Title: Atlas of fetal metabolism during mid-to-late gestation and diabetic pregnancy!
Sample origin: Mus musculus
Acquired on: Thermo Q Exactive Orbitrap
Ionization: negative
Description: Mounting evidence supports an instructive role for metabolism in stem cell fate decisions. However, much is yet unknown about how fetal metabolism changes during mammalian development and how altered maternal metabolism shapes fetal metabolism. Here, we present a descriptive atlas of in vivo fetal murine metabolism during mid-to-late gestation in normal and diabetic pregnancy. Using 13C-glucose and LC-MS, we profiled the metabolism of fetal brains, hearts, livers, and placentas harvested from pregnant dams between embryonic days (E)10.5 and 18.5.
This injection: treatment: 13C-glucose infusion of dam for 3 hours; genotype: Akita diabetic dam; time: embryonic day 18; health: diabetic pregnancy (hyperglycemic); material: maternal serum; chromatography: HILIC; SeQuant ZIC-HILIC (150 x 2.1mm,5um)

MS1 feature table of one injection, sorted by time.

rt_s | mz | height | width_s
26 | 106.039 | 2.3e4 | 17
40 | 182.987 | 1.0e5 | 28
40 | 167.052 | 2.1e4 | 31
47 | 182.979 | 3.7e4 | 31
47 | 184.894 | 3.3e4 | 52
54 | 182.933 | 9.9e4 | 41
57 | 182.956 | 8.3e4 | 27
57 | 182.996 | 4.0e4 | 24
57 | 166.028 | 3.2e4 | 51
57 | 166.047 | 1.9e4 | 51
61 | 182.987 | 1.0e5 | 20
64 | 232.923 | 2.0e4 | 62
67 | 343.062 | 1.9e4 | 58
74 | 172.956 | 1.6e5 | 72
74 | 182.991 | 1.0e5 | 23
74 | 184.988 | 3.6e4 | 38
74 | 166.077 | 3.0e4 | 41
74 | 173.956 | 2.1e4 | 62
74 | 167.052 | 1.9e4 | 17
78 | 182.938 | 8.5e4 | 23
78 | 182.981 | 2.4e4 | 10
81 | 182.898 | 1.3e5 | 9
84 | 182.987 | 1.2e5 | 9
87 | 77.477 | 3.8e5 | 12
87 | 790.534 | 2.9e5 | 12
90 | 326.146 | 5.5e5 | 25
90 | 335.151 | 5.0e5 | 22
90 | 297.278 | 4.3e5 | 28
90 | 121.572 | 3.7e5 | 19
90 | 135.043 | 3.7e5 | 9
90 | 816.535 | 2.7e5 | 22
90 | 857.514 | 2.5e5 | 22
93 | 281.125 | 5.7e5 | 28
93 | 295.263 | 4.9e5 | 25
93 | 265.147 | 4.4e5 | 16
93 | 255.281 | 4.3e5 | 19
93 | 511.471 | 3.8e5 | 11
93 | 546.948 | 3.5e5 | 28
93 | 70.312 | 2.9e5 | 19
93 | 96.285 | 2.9e5 | 19
93 | 70.816 | 2.4e5 | 19
93 | 136.821 | 2.0e5 | 22
95 | 486.569 | 5.4e5 | 22
95 | 293.211 | 5.3e5 | 14
95 | 278.371 | 4.9e5 | 19
95 | 547.620 | 4.7e5 | 19
95 | 306.250 | 4.5e5 | 19
95 | 211.169 | 3.2e5 | 19
95 | 346.175 | 2.7e5 | 22
95 | 235.169 | 2.3e5 | 33
95 | 355.262 | 2.3e5 | 19
98 | 315.216 | 6.2e5 | 17
98 | 295.226 | 5.8e5 | 16
98 | 255.289 | 5.2e5 | 22
98 | 847.586 | 4.9e5 | 22
98 | 85.028 | 4.3e5 | 17
98 | 428.206 | 4.0e5 | 22
98 | 227.247 | 4.0e5 | 16
98 | 485.429 | 4.0e5 | 31
98 | 254.241 | 3.4e5 | 25
98 | 371.112 | 2.8e5 | 14
98 | 227.242 | 2.7e5 | 19
98 | 249.148 | 2.6e5 | 42
98 | 279.299 | 2.4e5 | 22
101 | 278.297 | 5.2e5 | 22
101 | 240.159 | 5.2e5 | 14
101 | 267.195 | 4.5e5 | 14
101 | 227.154 | 4.4e5 | 17
101 | 183.137 | 4.3e5 | 14
101 | 279.185 | 4.3e5 | 19
101 | 412.174 | 4.2e5 | 17
101 | 241.071 | 3.7e5 | 17
101 | 281.201 | 3.5e5 | 25
101 | 287.185 | 3.0e5 | 19
103 | 169.122 | 6.1e5 | 17
103 | 500.275 | 5.6e5 | 19
103 | 306.206 | 3.7e5 | 14
103 | 239.128 | 3.6e5 | 17
103 | 149.023 | 3.2e5 | 22
103 | 115.038 | 3.1e5 | 25
103 | 324.216 | 3.1e5 | 19
103 | 252.232 | 2.9e5 | 17
103 | 437.264 | 2.9e5 | 25
103 | 800.556 | 2.3e5 | 17
103 | 209.153 | 2.0e5 | 11
106 | 156.114 | 6.1e5 | 11
106 | 313.237 | 5.2e5 | 17
106 | 280.199 | 5.1e5 | 25
106 | 341.279 | 3.6e5 | 22
106 | 165.039 | 3.6e5 | 22
106 | 201.021 | 3.5e5 | 14
106 | 151.038 | 3.3e5 | 19
106 | 287.221 | 3.2e5 | 11
106 | 330.264 | 3.0e5 | 14
106 | 821.565 | 2.8e5 | 17
106 | 357.169 | 2.5e5 | 14
106 | 213.112 | 2.1e5 | 22
106 | 166.992 | 2.0e5 | 295
109 | 155.070 | 5.8e5 | 17
109 | 311.221 | 4.6e5 | 19
